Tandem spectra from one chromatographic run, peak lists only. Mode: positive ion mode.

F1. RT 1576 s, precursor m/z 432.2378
ms2 = [(119.042, 100), (134.945, 34), (362.018, 13), (147.030, 5), (129.031, 5), (97.120, 5), (168.021, 4), (133.051, 4), (110.998, 3), (165.989, 3), (167.023, 3), (360.078, 3), (68.993, 3), (177.200, 3), (82.972, 2), (93.023, 2), (193.065, 2), (191.139, 2), (150.146, 2)]

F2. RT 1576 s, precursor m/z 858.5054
ms2 = [(184.036, 100), (675.550, 58), (308.011, 38), (86.067, 33), (799.579, 30), (504.418, 28), (478.415, 22), (104.106, 21), (146.974, 20), (281.992, 18), (284.014, 17), (653.646, 15), (577.559, 12), (265.892, 6), (320.258, 5), (547.656, 5), (185.118, 5), (308.913, 5), (770.486, 5), (505.260, 5), (338.080, 4), (445.252, 4), (80.959, 4), (529.384, 4), (313.297, 4), (228.089, 4), (324.044, 4), (133.071, 3)]

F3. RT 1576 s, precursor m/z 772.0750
ms2 = [(184.090, 100), (185.120, 16), (313.274, 12), (312.381, 8), (240.101, 4), (222.116, 4), (186.093, 4), (714.221, 4), (224.939, 3), (220.997, 3), (299.117, 3), (423.849, 3), (490.925, 3), (239.129, 2), (729.440, 2), (162.944, 2), (146.819, 2), (490.225, 2)]

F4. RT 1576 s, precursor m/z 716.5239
ms2 = [(184.005, 100), (575.554, 74), (146.879, 10), (592.624, 10), (570.592, 9), (86.021, 3), (306.151, 3), (109.100, 3), (83.056, 3), (263.165, 3), (66.941, 3), (124.961, 3), (239.230, 3), (85.071, 2), (81.017, 2)]

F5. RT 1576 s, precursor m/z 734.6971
ms2 = [(183.855, 100), (87.025, 19), (183.170, 13), (496.413, 11), (478.377, 9), (551.561, 5), (125.924, 4), (104.898, 3), (98.932, 2)]

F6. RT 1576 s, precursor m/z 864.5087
ms2 = [(184.078, 100), (504.375, 65), (478.423, 49), (554.253, 33), (505.423, 24), (244.030, 17), (287.963, 16), (479.346, 16), (185.109, 15), (498.106, 13), (242.014, 12), (243.000, 11), (818.580, 11), (497.310, 10), (287.325, 10), (284.172, 9), (562.231, 9), (286.947, 8), (283.872, 8), (498.459, 8), (262.024, 7), (104.084, 7), (87.107, 6), (419.134, 6), (285.925, 5), (553.162, 5), (286.268, 5), (577.581, 5)]

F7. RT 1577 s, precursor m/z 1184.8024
ms2 = [(504.339, 100), (599.615, 98), (478.275, 87), (597.292, 75), (782.617, 60), (146.901, 56), (571.057, 53), (573.481, 52), (571.494, 46), (600.581, 42), (577.365, 39), (184.192, 39), (1048.479, 36), (598.504, 28), (551.675, 27), (529.922, 24), (197.957, 23), (723.190, 23), (551.219, 22), (697.612, 20), (564.960, 20), (896.182, 19), (600.888, 18), (522.338, 17), (633.918, 16), (295.009, 16), (496.362, 15), (764.275, 15)]

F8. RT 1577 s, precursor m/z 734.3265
ms2 = [(183.936, 100), (496.422, 10), (478.397, 7), (551.623, 5)]

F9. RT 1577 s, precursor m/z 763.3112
ms2 = [(184.131, 100), (185.024, 41), (186.038, 29), (187.044, 4)]

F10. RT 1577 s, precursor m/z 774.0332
ms2 = [(184.037, 100), (185.092, 21), (508.751, 13), (354.819, 12), (186.059, 12), (221.034, 11), (225.194, 8), (239.019, 6), (371.139, 6), (604.241, 5), (227.036, 5), (104.097, 5), (148.982, 5), (576.917, 5), (87.100, 5), (714.032, 4), (314.371, 4), (355.161, 4), (466.763, 4), (284.886, 4), (424.729, 4), (296.089, 4), (429.006, 4), (589.975, 3), (301.078, 3), (300.259, 3), (639.272, 3), (383.118, 3)]

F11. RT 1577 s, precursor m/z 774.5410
ms2 = [(184.152, 100), (185.099, 15), (197.994, 13), (86.104, 6), (186.100, 6), (385.336, 6), (591.589, 3), (715.532, 2), (146.892, 2)]

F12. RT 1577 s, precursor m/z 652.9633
ms2 = [(553.013, 100), (468.891, 80), (510.964, 77), (525.875, 59), (483.883, 40), (426.992, 33), (584.959, 20), (356.857, 19), (441.679, 15), (385.008, 13), (647.206, 10), (384.215, 10), (371.732, 9), (557.881, 8), (401.154, 8), (514.747, 8), (400.022, 8), (484.452, 6), (400.490, 6), (551.501, 5), (575.461, 5), (383.716, 5), (397.043, 5), (439.987, 4), (412.873, 4), (372.708, 4), (223.044, 4), (482.920, 4)]

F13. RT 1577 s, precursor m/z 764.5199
ms2 = [(184.052, 100), (186.007, 53), (185.091, 49), (186.990, 13), (86.061, 7), (87.094, 3), (102.128, 2), (187.971, 2), (125.075, 2)]

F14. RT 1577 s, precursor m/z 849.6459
ms2 = [(184.138, 100), (185.004, 22), (186.046, 11), (86.070, 10)]

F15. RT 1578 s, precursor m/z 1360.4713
ms2 = [(783.914, 100), (614.954, 67), (646.858, 57), (572.699, 50), (574.880, 44), (460.860, 38), (676.097, 37), (604.063, 34), (696.878, 32), (488.796, 31), (696.538, 29), (724.830, 28), (578.754, 26), (520.673, 24), (692.196, 23), (434.661, 23), (692.552, 23), (706.271, 21), (600.957, 21), (536.833, 21), (506.953, 20), (534.991, 20), (947.867, 19), (532.680, 19), (588.127, 18), (838.138, 18), (400.036, 17), (463.278, 17)]

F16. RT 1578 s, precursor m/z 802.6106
ms2 = [(184.047, 100), (185.099, 25), (186.136, 19), (478.276, 5), (187.001, 4), (504.259, 3), (619.573, 3), (743.259, 3), (87.101, 3), (125.001, 3), (146.948, 3), (743.587, 3), (389.223, 2)]

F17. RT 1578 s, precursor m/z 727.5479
ms2 = [(586.610, 100), (71.024, 24), (85.122, 24), (184.100, 22), (585.546, 6), (331.337, 6), (668.534, 6), (544.487, 6), (95.036, 4), (99.047, 4), (86.080, 3), (81.099, 3), (299.201, 3), (147.064, 3), (83.085, 2), (710.524, 2), (75.070, 2), (269.233, 2), (330.382, 2)]

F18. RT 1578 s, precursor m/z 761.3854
ms2 = [(496.405, 100), (182.918, 81), (86.917, 63), (504.438, 49), (577.618, 46), (478.382, 45), (127.943, 34), (126.127, 31), (106.895, 28), (95.973, 24), (105.865, 23), (522.395, 18), (104.892, 18), (185.911, 14), (100.863, 11), (300.745, 11), (300.177, 6), (313.289, 6), (445.340, 5), (299.772, 5), (119.152, 5), (265.182, 3), (111.032, 3), (419.221, 3), (144.003, 3), (142.912, 3), (239.250, 2), (258.113, 2)]

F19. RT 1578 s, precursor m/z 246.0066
ms2 = [(115.146, 100), (69.039, 52), (83.089, 13), (161.985, 11), (54.918, 11), (97.133, 7), (111.071, 7), (218.046, 6), (109.104, 6), (73.042, 5), (134.002, 5), (147.157, 5), (57.067, 4), (114.095, 4), (70.900, 4), (160.940, 4), (116.036, 4), (144.076, 4), (101.135, 4), (146.050, 4), (158.051, 4), (174.062, 3), (99.028, 3), (229.284, 3), (122.914, 3), (151.008, 3), (135.998, 3), (121.077, 3)]

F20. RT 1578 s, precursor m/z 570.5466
ms2 = [(383.338, 100), (184.050, 27), (95.105, 26), (70.990, 23), (81.007, 15), (86.041, 15), (355.335, 14), (85.055, 11), (155.046, 11), (82.964, 10), (226.273, 10), (96.012, 10), (67.066, 9), (84.048, 8), (68.947, 8), (225.284, 8), (110.077, 8), (227.126, 8), (135.135, 7), (111.098, 7), (72.053, 6), (122.053, 6), (537.556, 6), (136.039, 5), (382.785, 5), (133.083, 5), (99.084, 5), (121.083, 5)]

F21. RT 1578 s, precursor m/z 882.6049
ms2 = [(305.955, 100), (605.693, 45), (184.215, 9), (308.068, 8), (183.896, 6), (606.272, 5), (85.920, 5), (602.682, 4), (619.388, 4), (760.075, 3), (577.591, 3), (610.184, 3), (321.215, 3), (204.794, 3), (796.549, 3), (98.971, 3), (499.280, 3), (306.885, 3), (496.213, 2), (613.566, 2), (486.212, 2), (653.141, 2), (483.257, 2), (745.431, 2), (528.646, 2), (478.919, 2), (499.597, 2), (479.486, 2)]

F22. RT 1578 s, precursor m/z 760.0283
ms2 = [(183.923, 100), (496.388, 3)]

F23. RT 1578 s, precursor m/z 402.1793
ms2 = [(99.068, 100), (226.072, 83), (225.067, 72), (296.122, 69), (240.096, 54), (221.071, 54), (299.961, 38), (222.012, 38), (171.110, 32), (239.105, 31), (149.065, 29), (100.068, 28), (295.074, 27), (228.100, 22), (314.073, 22), (185.063, 18), (166.976, 17), (150.016, 13), (313.044, 13), (128.898, 13), (298.943, 12), (73.081, 12), (168.123, 9), (156.988, 7), (222.999, 6), (295.684, 6), (138.925, 5), (280.908, 4)]

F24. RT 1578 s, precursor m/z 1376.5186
ms2 = [(676.024, 100), (616.865, 83), (648.981, 65), (574.790, 25), (675.003, 22), (589.883, 18), (647.976, 17), (462.747, 16), (631.009, 15), (588.889, 14), (799.954, 12), (607.855, 11), (622.063, 10), (757.884, 10), (561.847, 8), (615.038, 8), (546.694, 8), (591.645, 8), (615.805, 8), (591.973, 8), (603.780, 7), (616.118, 7), (504.547, 7), (676.802, 6), (565.836, 6), (663.011, 6), (666.896, 6), (504.918, 6)]

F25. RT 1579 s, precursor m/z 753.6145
ms2 = [(183.956, 100), (362.271, 96), (361.292, 75), (390.354, 39), (391.263, 38), (88.083, 27), (95.128, 26), (387.248, 21), (388.285, 21), (81.034, 18), (119.088, 17), (107.004, 16), (147.045, 16), (93.000, 15), (203.145, 14), (91.115, 14), (78.999, 12), (67.013, 12), (133.114, 12), (128.970, 10), (293.307, 9), (292.205, 9), (610.517, 9), (97.106, 9), (204.162, 9), (68.969, 8), (123.066, 8), (135.025, 8)]

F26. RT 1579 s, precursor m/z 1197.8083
ms2 = [(504.338, 100), (723.470, 71), (577.551, 65), (599.576, 64), (478.449, 61), (597.382, 48), (146.954, 38), (782.486, 27), (163.022, 27), (86.015, 23), (600.439, 22), (599.993, 17), (504.731, 14), (198.090, 12), (504.000, 12), (723.168, 11), (702.932, 10), (783.628, 10), (854.659, 9), (316.960, 9), (97.002, 9), (467.308, 9), (666.260, 9), (665.409, 8), (867.752, 8), (364.015, 7), (196.171, 7), (255.853, 7)]

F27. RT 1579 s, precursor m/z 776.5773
ms2 = [(184.096, 100), (593.647, 34), (147.030, 29), (387.335, 26), (571.549, 24), (717.641, 21), (361.302, 18), (197.973, 12), (86.118, 10), (416.336, 9), (635.608, 7), (185.118, 7), (478.356, 6), (97.074, 6), (95.059, 5), (318.355, 5), (199.045, 5), (592.400, 5), (107.025, 5), (133.095, 5), (83.069, 4), (93.045, 4), (121.126, 4), (390.412, 4), (69.005, 4), (123.143, 4), (81.053, 4), (91.052, 3)]

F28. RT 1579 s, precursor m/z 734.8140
ms2 = [(183.860, 100), (496.414, 4), (478.340, 3)]

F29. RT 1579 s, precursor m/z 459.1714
ms2 = [(159.095, 100), (383.184, 89), (224.992, 79), (225.969, 72), (149.075, 58), (239.950, 57), (167.034, 55), (300.138, 54), (238.997, 48), (222.051, 42), (167.987, 35), (221.248, 32), (299.076, 32), (150.006, 31), (72.983, 29), (91.035, 27), (296.091, 25), (294.917, 15), (123.097, 14), (220.892, 13), (295.244, 12), (370.020, 11), (216.202, 11), (56.900, 10), (281.964, 8), (382.059, 8), (284.300, 8), (96.998, 8)]

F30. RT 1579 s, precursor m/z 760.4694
ms2 = [(183.795, 100), (183.104, 18), (496.395, 13), (87.948, 10), (125.846, 8), (577.613, 7), (478.399, 6), (504.447, 6), (128.019, 5), (105.102, 4), (107.000, 3), (105.926, 3), (522.385, 2)]

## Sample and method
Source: Homo sapiens
MS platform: Orbitrap Eclipse
Preparation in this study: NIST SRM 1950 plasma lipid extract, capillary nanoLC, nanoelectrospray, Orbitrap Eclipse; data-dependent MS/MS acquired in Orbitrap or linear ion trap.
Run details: method: MS/MS in quadrupole linear ion trap; material: plasma (NIST SRM 1950 reference material)
Title: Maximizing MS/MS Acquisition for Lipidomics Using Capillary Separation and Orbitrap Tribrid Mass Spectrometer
